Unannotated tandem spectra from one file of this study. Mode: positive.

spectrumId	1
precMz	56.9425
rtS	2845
#M/Z	Relative intensity
41.038	130
54.938	197
56.941	1000

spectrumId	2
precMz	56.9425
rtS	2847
#M/Z	Relative intensity
41.038	71
56.942	1000

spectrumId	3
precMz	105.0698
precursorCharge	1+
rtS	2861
#M/Z	Relative intensity
51.014	309
53.029	39
65.028	45
77.027	1000
79.043	316
103.042	148

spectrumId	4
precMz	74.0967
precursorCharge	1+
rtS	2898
#M/Z	Relative intensity
43.018	93
44.050	567
45.057	84
46.066	1000
46.104	16
46.188	12
49.989	22
55.019	161
56.049	119
56.935	42
74.096	275

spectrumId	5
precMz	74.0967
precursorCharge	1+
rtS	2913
#M/Z	Relative intensity
42.034	88
44.050	30
45.058	112
46.065	1000
46.090	26
46.177	16
46.203	21
49.986	14
56.085	24
56.934	25
74.097	79

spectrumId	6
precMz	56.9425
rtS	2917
#M/Z	Relative intensity
42.035	89
56.942	1000

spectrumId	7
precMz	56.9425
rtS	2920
#M/Z	Relative intensity
41.027	30
42.034	69
56.942	1000

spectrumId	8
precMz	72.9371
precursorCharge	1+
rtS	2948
#M/Z	Relative intensity
41.014	8
41.039	45
43.018	30
43.034	23
44.050	152
44.997	93
55.935	769
57.057	24
58.042	28
72.937	1000

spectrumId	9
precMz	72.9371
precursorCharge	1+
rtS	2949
#M/Z	Relative intensity
44.014	32
44.051	158
45.053	42
53.039	14
55.054	66
55.935	708
56.049	14
57.058	75
58.959	11
72.938	1000

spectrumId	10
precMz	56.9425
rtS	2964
#M/Z	Relative intensity
42.035	104
54.033	32
56.941	1000

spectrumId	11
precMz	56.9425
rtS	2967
#M/Z	Relative intensity
42.035	117
53.965	44
56.942	1000

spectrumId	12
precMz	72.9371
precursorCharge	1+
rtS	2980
#M/Z	Relative intensity
42.035	49
44.050	100
44.996	14
55.018	37
55.935	690
56.049	64
57.033	37
57.058	94
72.937	1000

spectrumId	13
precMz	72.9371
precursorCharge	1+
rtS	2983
#M/Z	Relative intensity
44.014	34
44.050	137
44.997	22
45.034	33
45.989	42
55.056	43
55.935	728
55.963	11
56.050	12
57.058	89
58.060	21
72.937	1000

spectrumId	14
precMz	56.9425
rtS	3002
#M/Z	Relative intensity
42.035	22
54.937	29
56.942	1000

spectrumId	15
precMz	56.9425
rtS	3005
#M/Z	Relative intensity
41.038	87
56.942	1000

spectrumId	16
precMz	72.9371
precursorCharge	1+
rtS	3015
#M/Z	Relative intensity
42.034	41
43.017	11
44.050	107
55.054	123
55.935	1000
56.048	11
56.966	29
57.058	52
58.999	10
72.937	971

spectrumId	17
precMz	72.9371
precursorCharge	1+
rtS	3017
#M/Z	Relative intensity
42.035	41
44.051	129
44.996	28
55.054	42
55.935	1000
56.049	38
57.057	93
72.937	681

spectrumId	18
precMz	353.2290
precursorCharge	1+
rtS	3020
#M/Z	Relative intensity
43.019	52
55.018	61
60.081	66
71.050	72
73.066	39
93.073	52
105.070	53
109.100	80
117.050	39
145.098	44
151.148	41
153.124	38
177.088	41
205.100	35
211.141	49
215.128	35
236.097	45
249.080	50
293.073	36
293.857	70
335.221	55
353.228	1000

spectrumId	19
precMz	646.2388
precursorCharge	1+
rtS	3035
#M/Z	Relative intensity
137.056	34
164.917	32
228.981	31
258.134	30
273.123	247
274.104	34
287.139	30
305.147	1000
306.149	77
325.114	29
331.123	38
341.111	38
342.096	43
343.157	32
345.164	33
401.714	30
428.701	41
451.229	32
568.052	31
597.232	73
614.209	49
646.238	899

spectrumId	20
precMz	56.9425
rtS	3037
#M/Z	Relative intensity
42.034	205
56.942	1000

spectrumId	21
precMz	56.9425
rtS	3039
#M/Z	Relative intensity
41.038	55
42.035	98
56.942	1000

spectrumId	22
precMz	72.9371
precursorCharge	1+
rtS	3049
#M/Z	Relative intensity
42.033	13
43.042	43
44.050	104
44.997	54
45.046	11
45.286	12
55.935	1000
58.060	28
72.938	866

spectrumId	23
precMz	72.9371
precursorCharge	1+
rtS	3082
#M/Z	Relative intensity
41.038	11
44.051	102
44.995	27
45.116	10
50.016	15
53.038	21
54.947	11
55.055	54
55.530	10
55.935	1000
58.042	15
72.937	869

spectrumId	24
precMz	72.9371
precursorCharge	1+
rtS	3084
#M/Z	Relative intensity
42.035	67
43.018	30
44.050	175
45.034	22
55.935	931
56.049	36
57.058	24
58.060	23
72.937	1000

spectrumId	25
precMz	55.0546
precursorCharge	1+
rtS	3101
#M/Z	Relative intensity
53.940	1000
54.938	516
54.947	912

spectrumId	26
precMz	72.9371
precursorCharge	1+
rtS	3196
#M/Z	Relative intensity
41.039	27
42.035	20
44.014	33
44.050	101
44.992	12
53.039	39
55.054	76
55.935	863
56.049	47
57.058	100
72.937	1000

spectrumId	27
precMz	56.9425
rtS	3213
#M/Z	Relative intensity
41.029	57
42.033	94
56.941	1000

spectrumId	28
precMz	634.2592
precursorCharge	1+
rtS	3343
#M/Z	Relative intensity
191.088	8
205.096	11
286.127	6
287.135	6
299.137	153
300.141	142
301.118	17
301.141	12
302.119	28
327.132	8
328.134	14
334.147	8
412.156	7
427.148	20
428.152	51
429.164	38
430.168	44
431.174	6
515.224	8
516.229	15
616.247	18
634.257	1000

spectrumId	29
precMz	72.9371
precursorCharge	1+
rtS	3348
#M/Z	Relative intensity
41.038	12
43.054	14
44.050	207
44.078	16
45.034	30
45.054	47
55.054	67
55.935	769
56.050	66
56.087	15
56.124	12
56.670	16
56.935	43
56.965	22
57.058	32
72.937	1000

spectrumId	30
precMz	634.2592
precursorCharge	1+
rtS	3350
#M/Z	Relative intensity
205.097	11
206.096	11
208.116	12
256.115	10
299.137	138
300.140	169
301.117	28
301.142	15
302.120	21
315.132	19
316.137	10
317.111	17
328.133	25
353.148	11
427.150	24
428.151	62
429.162	35
430.166	62
515.223	15
516.228	19
616.248	21
634.258	1000

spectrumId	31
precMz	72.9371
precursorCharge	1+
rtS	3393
#M/Z	Relative intensity
43.035	51
44.050	179
53.037	23
55.935	842
55.956	37
56.059	18
57.057	74
72.937	1000

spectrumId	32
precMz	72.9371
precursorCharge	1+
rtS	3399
#M/Z	Relative intensity
44.050	129
44.992	31
45.034	75
55.935	1000
56.056	28
57.057	20
72.937	880

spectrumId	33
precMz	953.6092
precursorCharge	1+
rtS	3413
#M/Z	Relative intensity
488.296	1000
489.300	120
953.603	399

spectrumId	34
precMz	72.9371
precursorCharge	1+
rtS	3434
#M/Z	Relative intensity
41.014	34
42.035	78
43.018	8
44.050	141
44.996	7
45.034	27
55.054	113
55.935	648
57.057	63
72.937	1000

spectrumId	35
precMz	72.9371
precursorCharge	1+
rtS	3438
#M/Z	Relative intensity
42.035	89
44.050	122
44.993	55
45.035	37
55.054	13
55.935	762
56.049	38
57.058	49
58.040	18
72.937	1000

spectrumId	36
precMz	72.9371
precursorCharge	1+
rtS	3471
#M/Z	Relative intensity
42.034	97
44.012	22
44.050	178
44.998	145
45.033	60
53.942	16
55.056	27
55.935	863
56.048	31
72.937	1000

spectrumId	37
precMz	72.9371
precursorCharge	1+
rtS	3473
#M/Z	Relative intensity
44.050	117
44.212	14
44.999	23
45.048	30
53.940	13
55.054	40
55.935	736
56.046	16
58.060	23
71.074	60
72.937	1000

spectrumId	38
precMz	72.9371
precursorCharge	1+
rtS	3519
#M/Z	Relative intensity
43.018	14
44.050	124
44.997	52
55.055	49
55.935	1000
56.051	20
72.937	875

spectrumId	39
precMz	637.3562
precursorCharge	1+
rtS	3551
#M/Z	Relative intensity
461.322	818
462.325	86
637.354	1000

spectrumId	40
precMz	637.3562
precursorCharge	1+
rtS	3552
#M/Z	Relative intensity
461.322	776
462.324	85
637.354	1000

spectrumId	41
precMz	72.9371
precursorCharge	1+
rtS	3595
#M/Z	Relative intensity
41.014	17
41.268	10
42.034	66
43.019	9
43.039	35
44.050	251
44.996	54
45.034	98
55.018	64
55.935	893
56.049	44
57.057	43
57.074	31
72.937	1000

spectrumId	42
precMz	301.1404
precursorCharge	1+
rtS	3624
#M/Z	Relative intensity
43.064	90
55.065	70
57.081	266
67.065	105
79.066	63
83.098	65
91.066	58
93.082	84
105.083	132
107.099	70
117.084	128
143.097	61
145.117	94
147.131	52
157.112	103
161.110	55
167.099	66
171.017	178
185.109	76
185.148	130
189.029	1000
209.146	57

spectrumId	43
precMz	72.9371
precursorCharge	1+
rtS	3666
#M/Z	Relative intensity
44.050	168
45.033	47
45.053	25
55.935	770
56.048	18
57.057	93
72.937	1000

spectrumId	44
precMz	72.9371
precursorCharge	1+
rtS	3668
#M/Z	Relative intensity
42.033	53
43.017	56
44.013	68
44.050	203
44.997	64
45.016	92
45.035	47
53.039	71
55.054	114
55.872	38
55.935	1000
56.049	19
56.965	40
57.057	122
72.937	787

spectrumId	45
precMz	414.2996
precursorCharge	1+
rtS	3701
#M/Z	Relative intensity
76.040	798
81.070	115
95.086	114
107.085	125
109.102	115
121.101	144
135.116	176
147.116	166
149.132	178
158.081	380
159.116	116
161.132	268
163.147	118
175.147	236
177.126	146
187.147	110
189.163	146
201.163	448
215.178	404
321.256	483
339.267	671
414.295	1000

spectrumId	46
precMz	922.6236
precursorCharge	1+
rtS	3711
#M/Z	Relative intensity
472.302	989
473.306	1000
474.307	65
922.618	77

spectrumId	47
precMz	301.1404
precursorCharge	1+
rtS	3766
#M/Z	Relative intensity
43.057	278
55.057	383
57.072	378
67.058	727
69.073	684
71.088	255
79.057	328
81.072	379
91.057	505
93.072	600
105.073	681
117.072	472
129.074	706
131.089	784
143.088	298
145.103	315
157.103	736
171.119	463
185.099	269
199.113	359
241.197	469
301.143	1000

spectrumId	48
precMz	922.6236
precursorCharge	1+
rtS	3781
#M/Z	Relative intensity
472.302	974
473.305	1000
474.308	59
922.619	499

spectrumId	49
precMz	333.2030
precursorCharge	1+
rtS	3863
#M/Z	Relative intensity
58.066	135
59.068	153
91.055	94
95.085	203
99.043	173
129.055	91
129.066	88
135.117	95
149.092	183
159.112	124
163.110	125
177.052	98
189.163	163
191.141	89
201.126	100
224.060	107
241.093	90
241.273	140
251.096	117
255.111	202
265.226	90
333.204	1000

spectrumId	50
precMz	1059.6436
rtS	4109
#M/Z	Relative intensity
104.107	84
184.072	37
500.312	9
518.322	174
519.325	9
540.304	6
542.322	167
543.329	13
556.332	6
564.306	12
566.309	5
621.425	16
645.424	11
1059.640	1000

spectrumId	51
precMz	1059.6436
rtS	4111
#M/Z	Relative intensity
104.107	80
184.072	40
500.309	12
516.304	6
518.322	163
519.325	9
524.308	9
540.305	6
542.322	157
543.326	10
564.304	18
565.310	6
621.425	9
645.422	14
1059.638	1000

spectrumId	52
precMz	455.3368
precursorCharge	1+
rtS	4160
#M/Z	Relative intensity
69.070	525
81.070	842
83.085	904
95.086	573
97.100	565
109.101	558
133.100	606
149.131	534
151.110	442
157.086	491
161.130	755
165.126	463
245.224	718
251.198	591
263.235	1000
279.231	515
287.198	741
301.214	588
383.293	435
401.302	778
419.313	496
437.322	483

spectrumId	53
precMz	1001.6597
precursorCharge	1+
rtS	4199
#M/Z	Relative intensity
86.096	7
104.107	34
184.072	115
464.312	7
482.323	148
483.327	8
520.339	140
521.341	10
623.438	12
1001.657	1000

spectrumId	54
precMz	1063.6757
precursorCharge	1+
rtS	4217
#M/Z	Relative intensity
86.096	8
184.072	204
520.338	131
521.341	8
544.339	123
545.341	8
1063.671	1000

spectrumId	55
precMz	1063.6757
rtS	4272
#M/Z	Relative intensity
86.097	5
104.107	53
184.073	33
502.328	6
520.339	141
521.341	8
526.328	5
544.339	136
545.341	9
623.439	11
647.438	9
1063.673	1000

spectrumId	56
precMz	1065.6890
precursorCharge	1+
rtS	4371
#M/Z	Relative intensity
60.081	7
86.097	6
104.107	91
184.073	45
496.339	175
497.343	8
510.353	13
552.343	9
570.280	7
570.355	193
571.352	13
599.437	11
673.454	25
1065.686	1000

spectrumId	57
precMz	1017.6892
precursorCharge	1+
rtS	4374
#M/Z	Relative intensity
86.097	6
104.107	49
184.073	120
478.330	7
496.339	174
497.343	16
504.346	6
522.354	121
523.354	10
625.454	13
991.668	31
992.671	6
1017.688	1000

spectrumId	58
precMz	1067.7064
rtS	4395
#M/Z	Relative intensity
86.097	5
104.107	30
184.072	123
522.354	115
523.356	5
546.354	129
547.359	10
568.335	8
625.456	12
1067.703	1000

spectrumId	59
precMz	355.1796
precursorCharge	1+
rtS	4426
#M/Z	Relative intensity
97.980	102
109.981	82
113.975	242
123.996	127
126.012	86
127.991	192
140.027	57
141.971	792
142.005	68
154.044	79
155.986	978
168.993	78
170.002	1000
184.018	532
198.032	502
212.049	314
226.066	225
239.073	99
240.079	311
253.088	299
281.115	90
282.124	61

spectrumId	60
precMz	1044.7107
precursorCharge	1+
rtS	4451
#M/Z	Relative intensity
104.107	46
105.111	5
184.073	25
504.344	6
505.347	6
522.355	142
523.359	143
625.453	7
626.457	12
1044.708	1000

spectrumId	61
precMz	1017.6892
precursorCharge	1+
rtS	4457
#M/Z	Relative intensity
86.095	7
104.107	93
124.998	5
184.072	54
478.325	10
496.338	209
497.345	8
522.355	213
523.355	23
536.375	9
544.331	7
599.436	18
625.453	10
1017.687	1000

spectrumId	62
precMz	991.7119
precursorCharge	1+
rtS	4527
#M/Z	Relative intensity
86.096	10
104.107	165
184.073	27
482.359	325
483.362	28
496.377	6
504.342	108
505.342	58
506.347	14
507.350	7
510.355	112
511.359	10
532.337	23
585.453	14
613.450	11
671.283	6
964.718	7
985.701	6
991.706	1000

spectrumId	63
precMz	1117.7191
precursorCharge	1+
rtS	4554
#M/Z	Relative intensity
86.096	12
104.107	154
511.279	37
562.382	8
570.351	295
571.355	23
1117.716	1000

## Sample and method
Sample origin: Homo sapiens
Mass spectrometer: 6545 Q-TOF LC/MS
Dataset: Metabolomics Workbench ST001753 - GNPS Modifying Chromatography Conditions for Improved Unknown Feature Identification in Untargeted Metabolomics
